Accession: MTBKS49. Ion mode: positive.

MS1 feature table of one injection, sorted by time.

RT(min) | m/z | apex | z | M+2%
0.04 | 297.076 | 6.0e1 | - | -
0.04 | 112.955 | 2.6e1 | - | -
0.07 | 156.966 | 2.3e1 | - | -
0.08 | 377.832 | 2.4e1 | - | -
0.09 | 342.815 | 3.0e1 | - | -
0.09 | 102.966 | 2.3e1 | - | -
0.10 | 223.063 | 2.9e1 | - | -
0.11 | 339.816 | 2.9e1 | - | -
0.13 | 388.834 | 2.6e1 | - | -
0.13 | 485.731 | 2.3e1 | - | -
0.16 | 339.810 | 3.4e1 | - | -
0.17 | 385.835 | 4.5e1 | - | -
0.17 | 188.975 | 3.2e1 | - | -
0.18 | 379.838 | 3.5e1 | - | -
0.18 | 487.739 | 2.6e1 | - | -
0.18 | 108.964 | 2.4e1 | - | -
0.18 | 110.976 | 2.4e1 | - | -
0.19 | 149.026 | 2.7e1 | - | -
0.19 | 112.957 | 2.3e1 | - | -
0.20 | 102.963 | 3.0e1 | - | -
0.20 | 155.969 | 2.7e1 | - | -
0.21 | 185.984 | 4.0e1 | - | -
0.21 | 298.082 | 3.1e1 | - | -
0.21 | 377.839 | 2.4e1 | - | -
0.22 | 100.956 | 3.0e1 | - | -
0.23 | 342.814 | 3.3e1 | - | -
0.23 | 187.981 | 3.0e1 | - | -
0.24 | 177.053 | 3.5e1 | - | -
0.25 | 142.958 | 3.8e1 | - | -
0.25 | 343.807 | 2.5e1 | - | -
0.25 | 490.734 | 2.5e1 | - | -
0.26 | 147.941 | 9.3e1 | - | -
0.27 | 297.078 | 6.4e1 | - | -
0.27 | 149.022 | 3.2e1 | - | -
0.28 | 103.962 | 4.0e1 | - | -
0.28 | 146.955 | 3.4e1 | - | -
0.29 | 382.838 | 6.3e1 | - | -
0.29 | 188.975 | 3.1e1 | - | -
0.29 | 259.855 | 2.5e1 | - | -
0.30 | 178.991 | 4.7e1 | - | -
0.30 | 256.854 | 2.3e1 | - | -
0.31 | 149.933 | 5.8e1 | - | -
0.31 | 343.813 | 3.7e1 | - | -
0.31 | 223.985 | 2.4e1 | - | -
0.33 | 341.812 | 3.6e1 | - | -
0.34 | 161.969 | 3.4e1 | - | -
0.35 | 223.061 | 2.9e1 | - | -
0.36 | 345.808 | 3.2e1 | - | -
0.36 | 487.741 | 2.6e1 | - | -
0.36 | 133.975 | 2.3e1 | - | -
0.37 | 377.836 | 2.6e1 | - | -
0.38 | 490.743 | 2.4e1 | - | -
0.39 | 149.935 | 5.5e1 | - | -
0.40 | 187.979 | 2.8e1 | - | -
0.40 | 156.961 | 2.4e1 | - | -
0.41 | 159.965 | 3.1e1 | - | -
0.42 | 281.049 | 5.6e1 | - | -
0.42 | 138.973 | 4.0e1 | - | -
0.42 | 144.959 | 3.1e1 | - | -
0.43 | 298.077 | 2.6e1 | - | -
0.44 | 161.972 | 3.2e1 | - | -
0.44 | 126.969 | 2.6e1 | - | -
0.46 | 267.890 | 2.6e1 | - | -
0.47 | 138.975 | 4.6e1 | - | -
0.47 | 342.810 | 2.7e1 | - | -
0.48 | 383.836 | 5.7e1 | - | -
0.48 | 381.834 | 4.1e1 | - | -
0.49 | 182.960 | 9.8e1 | - | -
0.49 | 344.809 | 2.8e1 | - | -
0.49 | 343.807 | 2.7e1 | - | -
0.50 | 161.968 | 4.1e1 | - | -
0.50 | 178.986 | 3.8e1 | - | -
0.50 | 298.082 | 2.8e1 | - | -
0.51 | 147.942 | 9.3e1 | - | -
0.51 | 384.840 | 6.4e1 | - | -
0.51 | 102.966 | 2.4e1 | - | -
0.52 | 187.980 | 2.7e1 | - | -
0.52 | 100.957 | 3.6e1 | - | -
0.52 | 155.967 | 2.9e1 | - | -
0.53 | 118.956 | 2.9e1 | - | -
0.54 | 297.079 | 8.4e1 | - | -
0.54 | 380.835 | 6.0e1 | - | -
0.54 | 178.989 | 3.6e1 | - | -
0.56 | 116.955 | 6.5e1 | - | -
0.56 | 341.808 | 3.6e1 | - | -
0.56 | 298.855 | 3.3e1 | - | -
0.57 | 265.870 | 2.7e1 | - | -
0.58 | 142.990 | 9.5e1 | - | -
0.58 | 156.967 | 2.4e1 | - | -
0.58 | 117.961 | 1.0e2 | - | -
0.58 | 116.953 | 6.5e1 | - | -
0.58 | 138.972 | 4.4e1 | - | -
0.58 | 236.936 | 2.3e1 | - | -
0.59 | 300.860 | 2.9e1 | - | -
0.59 | 187.983 | 2.6e1 | - | -
0.60 | 281.049 | 5.9e1 | 1 | -
0.60 | 300.855 | 3.1e1 | - | -
0.60 | 377.839 | 3.0e1 | - | -
0.61 | 493.751 | 2.9e1 | - | -
0.61 | 149.022 | 2.6e1 | - | -
0.61 | 444.759 | 2.5e1 | - | -
0.62 | 342.813 | 2.6e1 | - | -
0.63 | 140.949 | 5.0e1 | - | -
0.63 | 489.738 | 3.0e1 | - | -
0.63 | 149.932 | 5.9e1 | - | -
0.63 | 223.062 | 3.5e1 | - | -
0.63 | 188.975 | 3.5e1 | - | -
0.63 | 155.973 | 2.7e1 | - | -
0.64 | 382.841 | 5.4e1 | - | -
0.64 | 379.839 | 3.0e1 | - | -
0.65 | 117.962 | 8.8e1 | - | -
0.65 | 297.074 | 6.2e1 | - | -
0.65 | 385.833 | 4.5e1 | - | -
0.65 | 146.956 | 3.6e1 | - | -
0.65 | 299.075 | 2.4e1 | - | -
0.66 | 142.959 | 4.3e1 | - | -
0.66 | 144.962 | 3.6e1 | - | -
0.68 | 230.886 | 7.7e1 | - | -
0.69 | 255.936 | 7.0e1 | - | -
0.70 | 170.064 | 7.2e1 | - | -
0.70 | 431.840 | 4.2e1 | - | -
0.71 | 401.888 | 1.0e2 | - | -
0.71 | 540.872 | 9.0e1 | - | -
0.71 | 818.756 | 7.8e1 | - | -
0.71 | 428.889 | 7.5e1 | - | -
0.71 | 759.772 | 6.5e1 | - | -
0.71 | 728.785 | 5.8e1 | - | -
0.71 | 100.026 | 5.6e1 | - | -
0.71 | 745.772 | 5.2e1 | - | -
0.71 | 270.941 | 5.2e1 | - | -
0.71 | 791.767 | 4.3e1 | - | -
0.71 | 822.740 | 3.9e1 | - | -
0.71 | 889.732 | 3.5e1 | - | -
0.71 | 829.744 | 3.2e1 | - | -
0.71 | 649.789 | 3.1e1 | - | -
0.72 | 640.865 | 1.0e2 | - | -
0.72 | 529.852 | 9.9e1 | - | -
0.72 | 384.922 | 9.4e1 | - | -
0.72 | 645.813 | 8.5e1 | - | -
0.72 | 427.895 | 8.3e1 | - | -
0.72 | 546.828 | 8.1e1 | - | -
0.72 | 676.791 | 8.0e1 | - | -
0.72 | 772.776 | 7.6e1 | 1 | -
0.72 | 675.790 | 7.1e1 | - | -
0.72 | 429.843 | 7.0e1 | - | -
0.72 | 284.921 | 7.0e1 | - | -
0.72 | 532.843 | 6.7e1 | - | -
0.72 | 268.945 | 6.7e1 | - | -
0.72 | 152.036 | 6.7e1 | - | -
0.72 | 514.878 | 6.5e1 | - | -
0.72 | 624.799 | 6.1e1 | - | -
0.72 | 661.793 | 5.6e1 | - | -
0.72 | 697.779 | 5.6e1 | - | -
0.72 | 747.767 | 5.5e1 | - | -
0.72 | 769.766 | 5.4e1 | - | -
0.72 | 714.769 | 5.2e1 | - | -
0.72 | 202.930 | 5.1e1 | - | -
0.72 | 752.773 | 4.9e1 | - | -
0.72 | 767.756 | 4.8e1 | - | -
0.72 | 724.766 | 4.8e1 | - | -
0.72 | 348.863 | 4.5e1 | - | -
0.72 | 811.751 | 4.4e1 | - | -
0.72 | 869.728 | 3.7e1 | - | -
0.72 | 433.848 | 3.6e1 | - | -
0.72 | 156.013 | 3.6e1 | - | -
0.72 | 717.767 | 3.6e1 | - | -
0.73 | 704.788 | 1.1e2 | - | -
0.73 | 644.825 | 1.0e2 | - | -
0.73 | 559.841 | 9.4e1 | - | -
0.73 | 402.893 | 9.3e1 | - | -
0.73 | 671.819 | 8.5e1 | - | -
0.73 | 562.816 | 8.2e1 | - | -
0.73 | 446.861 | 8.0e1 | - | -
0.73 | 816.757 | 7.9e1 | - | -
0.73 | 655.846 | 7.9e1 | - | -
0.73 | 614.822 | 7.8e1 | - | -
0.73 | 215.919 | 7.1e1 | - | -
0.73 | 646.815 | 7.0e1 | - | -
0.73 | 383.924 | 6.9e1 | - | -
0.73 | 734.757 | 6.4e1 | - | -
0.73 | 817.749 | 6.4e1 | - | -
0.73 | 804.755 | 6.3e1 | - | -
0.73 | 732.778 | 6.3e1 | - | -
0.73 | 662.797 | 6.0e1 | - | -
0.73 | 110.678 | 5.9e1 | - | -
0.73 | 720.770 | 5.8e1 | - | -
0.73 | 580.816 | 5.3e1 | - | -
0.73 | 789.764 | 5.3e1 | - | -
0.73 | 730.783 | 5.1e1 | - | -
0.73 | 637.797 | 5.0e1 | - | -
0.73 | 758.779 | 4.9e1 | - | -
0.73 | 706.784 | 4.9e1 | - | -
0.73 | 754.759 | 4.8e1 | - | -
0.73 | 110.764 | 4.6e1 | - | -
0.73 | 813.745 | 4.6e1 | - | -
0.73 | 695.782 | 4.6e1 | - | -
0.73 | 792.744 | 4.5e1 | - | -
0.73 | 854.729 | 4.4e1 | - | -
0.73 | 258.995 | 4.1e1 | - | -
0.73 | 709.778 | 4.1e1 | - | -
0.73 | 707.776 | 4.1e1 | - | -
0.73 | 858.730 | 4.1e1 | - | -
0.73 | 861.733 | 3.9e1 | - | -
0.73 | 942.719 | 3.9e1 | - | -
0.73 | 853.737 | 3.9e1 | - | -
0.73 | 663.789 | 3.6e1 | - | -
0.73 | 904.726 | 3.6e1 | - | -
0.74 | 689.795 | 9.0e1 | - | -
0.74 | 560.833 | 8.9e1 | - | -
0.74 | 462.847 | 8.1e1 | - | -
0.74 | 185.958 | 6.4e1 | - | -
0.74 | 145.017 | 5.8e1 | - | -
0.74 | 790.752 | 5.7e1 | - | -
0.74 | 694.790 | 5.3e1 | - | -
0.74 | 126.990 | 5.1e1 | - | -
0.74 | 482.848 | 4.9e1 | - | -
0.74 | 898.740 | 4.5e1 | - | -
0.74 | 763.759 | 4.3e1 | - | -
0.74 | 890.728 | 4.0e1 | - | -
0.74 | 564.817 | 3.4e1 | - | -
0.74 | 832.737 | 8.5e1 | - | -
0.74 | 608.802 | 6.3e1 | - | -
0.74 | 476.838 | 6.2e1 | - | -
0.74 | 760.768 | 6.0e1 | - | -
0.74 | 597.805 | 4.5e1 | - | -
0.74 | 502.850 | 4.5e1 | - | -
0.80 | 1170.431 | 9.9e1 | - | -
0.80 | 574.746 | 9.8e1 | - | -
0.80 | 590.720 | 9.6e1 | - | -
0.80 | 1468.292 | 8.8e1 | - | -
0.80 | 1428.321 | 8.6e1 | - | -
0.80 | 1329.347 | 7.7e1 | - | -
0.80 | 1280.380 | 7.1e1 | - | -
0.80 | 1162.457 | 1.0e2 | - | -
0.80 | 1208.420 | 9.3e1 | - | -
0.80 | 1200.440 | 9.2e1 | - | -
0.80 | 1224.388 | 9.2e1 | - | -
0.80 | 950.539 | 9.0e1 | - | -
0.80 | 1366.353 | 8.6e1 | - | -
0.80 | 1416.326 | 8.4e1 | - | -
0.80 | 1137.447 | 8.2e1 | - | -
0.80 | 1414.331 | 8.0e1 | - | -
0.80 | 1434.313 | 7.8e1 | - | -
0.81 | 1101.488 | 8.4e1 | - | -
0.81 | 1341.360 | 7.6e1 | - | -
0.82 | 1452.307 | 9.9e1 | - | -
0.82 | 1135.479 | 8.9e1 | - | -
0.82 | 1097.500 | 7.8e1 | - | -
0.82 | 1021.489 | 7.4e1 | - | -
0.83 | 1337.365 | 1.1e2 | - | -
0.83 | 1150.428 | 1.1e2 | - | -
0.83 | 1456.297 | 9.4e1 | - | -
0.84 | 1254.412 | 1.1e2 | - | -
0.84 | 1069.529 | 7.2e1 | - | -
0.84 | 209.956 | 5.8e1 | - | -
0.85 | 120.065 | 1.0e2 | - | -
0.85 | 517.690 | 1.0e2 | - | -
0.85 | 1351.350 | 8.5e1 | - | -
0.85 | 930.618 | 8.4e1 | - | -
0.85 | 416.743 | 7.2e1 | - | -
0.85 | 766.666 | 7.1e1 | - | -
0.85 | 1071.534 | 7.1e1 | - | -
0.85 | 324.915 | 7.0e1 | - | -
0.85 | 916.636 | 7.0e1 | - | -
0.85 | 618.646 | 6.8e1 | - | -
0.85 | 815.669 | 6.6e1 | - | -
0.85 | 959.612 | 5.5e1 | - | -
0.85 | 914.637 | 5.0e1 | - | -
0.85 | 869.621 | 4.9e1 | - | -
0.85 | 1090.543 | 4.2e1 | - | -
0.85 | 1336.429 | 4.0e1 | - | -
0.85 | 102.054 | 1.0e2 | - | -
0.85 | 362.874 | 9.2e1 | - | -
0.85 | 313.792 | 8.9e1 | - | -
0.85 | 223.971 | 8.3e1 | - | -
0.85 | 463.825 | 6.0e1 | - | -
0.85 | 940.571 | 5.0e1 | - | -
0.85 | 215.014 | 4.6e1 | - | -
0.85 | 477.733 | 3.1e1 | - | -
0.85 | 656.769 | 3.0e1 | - | -
0.86 | 1020.458 | 6.9e1 | - | -
0.86 | 1271.438 | 4.4e1 | - | -
0.87 | 455.108 | 1.0e2 | - | -
0.87 | 513.114 | 6.0e1 | - | -
0.87 | 511.936 | 2.8e1 | - | -
0.89 | 138.054 | 7.4e1 | - | -
0.89 | 353.077 | 6.0e1 | - | -
0.89 | 642.964 | 4.8e1 | - | -
0.90 | 297.080 | 5.9e1 | - | -
0.90 | 281.048 | 5.3e1 | - | -
0.90 | 298.079 | 2.4e1 | - | -
0.91 | 717.861 | 9.5e1 | - | -
0.91 | 600.899 | 9.2e1 | - | -
0.91 | 644.072 | 6.1e1 | - | -
0.92 | 264.017 | 9.7e1 | - | -
0.92 | 134.044 | 6.2e1 | - | -
0.92 | 304.145 | 4.0e1 | - | -
0.92 | 529.973 | 3.9e1 | - | -
0.92 | 302.018 | 3.8e1 | - | -
0.92 | 147.933 | 3.6e1 | - | -
0.92 | 727.953 | 3.5e1 | - | -
0.93 | 265.011 | 1.0e2 | - | -
0.93 | 249.035 | 9.2e1 | - | -
0.93 | 858.078 | 5.2e1 | - | -
0.93 | 210.937 | 4.8e1 | - | -
0.93 | 115.037 | 4.2e1 | - | -
0.94 | 410.061 | 7.3e1 | - | -
0.94 | 843.023 | 3.0e1 | - | -
0.94 | 632.001 | 2.7e1 | - | -
0.95 | 784.091 | 7.9e1 | - | -
0.95 | 189.036 | 5.9e1 | - | -
0.95 | 130.084 | 5.9e1 | - | -
0.95 | 129.018 | 5.0e1 | - | -
0.95 | 499.105 | 3.6e1 | - | -
0.95 | 143.031 | 3.1e1 | - | -
0.95 | 157.010 | 2.9e1 | - | -
0.96 | 179.046 | 7.7e1 | - | -
0.96 | 821.055 | 4.1e1 | - | -
0.96 | 801.042 | 2.6e1 | - | -
0.96 | 141.015 | 9.5e1 | - | -
0.96 | 785.082 | 8.8e1 | - | -
0.96 | 555.121 | 7.1e1 | - | -
0.96 | 410.066 | 6.2e1 | - | -
0.96 | 857.053 | 4.6e1 | - | -
0.96 | 842.071 | 4.2e1 | - | -
0.96 | 641.030 | 3.9e1 | - | -
0.96 | 233.057 | 3.5e1 | - | -
0.96 | 769.072 | 3.5e1 | - | -
0.97 | 871.049 | 8.6e1 | - | -
0.97 | 344.080 | 7.7e1 | - | -
0.97 | 380.073 | 7.6e1 | - | -
0.97 | 544.123 | 7.1e1 | - | -
0.97 | 719.080 | 6.0e1 | - | -
0.97 | 822.062 | 5.8e1 | - | -
0.97 | 462.180 | 5.6e1 | - | -
0.97 | 921.005 | 4.9e1 | - | -
0.97 | 570.106 | 4.3e1 | - | -
0.97 | 1463.983 | 3.8e1 | - | -
0.97 | 127.038 | 3.6e1 | - | -
0.97 | 541.119 | 3.2e1 | - | -
0.98 | 571.087 | 1.0e2 | - | -
0.98 | 681.133 | 1.0e2 | - | -
0.98 | 584.121 | 1.0e2 | - | -
0.98 | 182.028 | 8.8e1 | - | -
0.98 | 482.097 | 8.8e1 | - | -
0.98 | 700.034 | 8.4e1 | - | -
0.98 | 822.078 | 6.8e1 | - | -
0.98 | 132.048 | 6.8e1 | - | -
0.98 | 820.098 | 5.2e1 | - | -
0.98 | 462.174 | 5.2e1 | - | -
0.98 | 991.986 | 4.5e1 | - | -
0.98 | 275.999 | 4.4e1 | - | -
0.98 | 953.225 | 4.3e1 | - | -
0.98 | 875.082 | 4.1e1 | - | -
0.98 | 998.124 | 4.0e1 | - | -
0.98 | 1040.942 | 3.5e1 | - | -
0.98 | 210.060 | 3.4e1 | - | -
0.98 | 372.109 | 3.2e1 | - | -
0.98 | 732.036 | 3.1e1 | - | -
0.98 | 781.110 | 3.0e1 | - | -
0.98 | 124.040 | 2.9e1 | - | -
0.98 | 1389.006 | 2.8e1 | - | -
0.99 | 557.104 | 9.8e1 | - | -
0.99 | 958.957 | 8.7e1 | - | -
0.99 | 957.961 | 7.8e1 | - | -
0.99 | 184.019 | 7.6e1 | - | -
0.99 | 899.025 | 7.2e1 | - | -
0.99 | 129.022 | 6.6e1 | - | -
0.99 | 132.045 | 6.3e1 | - | -
0.99 | 120.064 | 5.9e1 | - | -
0.99 | 256.079 | 5.5e1 | - | -
0.99 | 414.014 | 4.6e1 | - | -
0.99 | 464.003 | 4.4e1 | - | -
0.99 | 377.044 | 3.9e1 | - | -
0.99 | 656.041 | 3.8e1 | - | -
0.99 | 332.127 | 3.8e1 | - | -
0.99 | 959.996 | 3.7e1 | - | -
0.99 | 124.037 | 3.5e1 | - | -
0.99 | 930.004 | 3.4e1 | - | -
0.99 | 688.993 | 2.8e1 | - | -
0.99 | 385.985 | 2.3e1 | - | -
1.00 | 460.018 | 1.1e2 | - | -
1.00 | 718.020 | 6.2e1 | - | -
1.00 | 965.965 | 5.9e1 | - | -
1.00 | 672.008 | 4.4e1 | - | -
1.00 | 594.066 | 3.8e1 | - | -
1.00 | 743.976 | 2.8e1 | - | -
1.01 | 184.016 | 8.5e1 | - | -
1.01 | 496.984 | 6.9e1 | - | -
1.01 | 304.148 | 5.0e1 | - | -
1.01 | 346.048 | 4.7e1 | - | -
1.01 | 178.035 | 3.4e1 | - | -
1.01 | 594.918 | 4.4e1 | - | -
1.02 | 627.995 | 4.7e1 | 1 | -
1.02 | 492.963 | 3.9e1 | - | -
1.03 | 215.003 | 3.1e1 | - | -
1.04 | 177.043 | 8.2e1 | - | -
1.04 | 535.054 | 4.5e1 | - | -
1.04 | 179.051 | 3.8e1 | - | -
1.05 | 289.978 | 3.0e1 | - | -
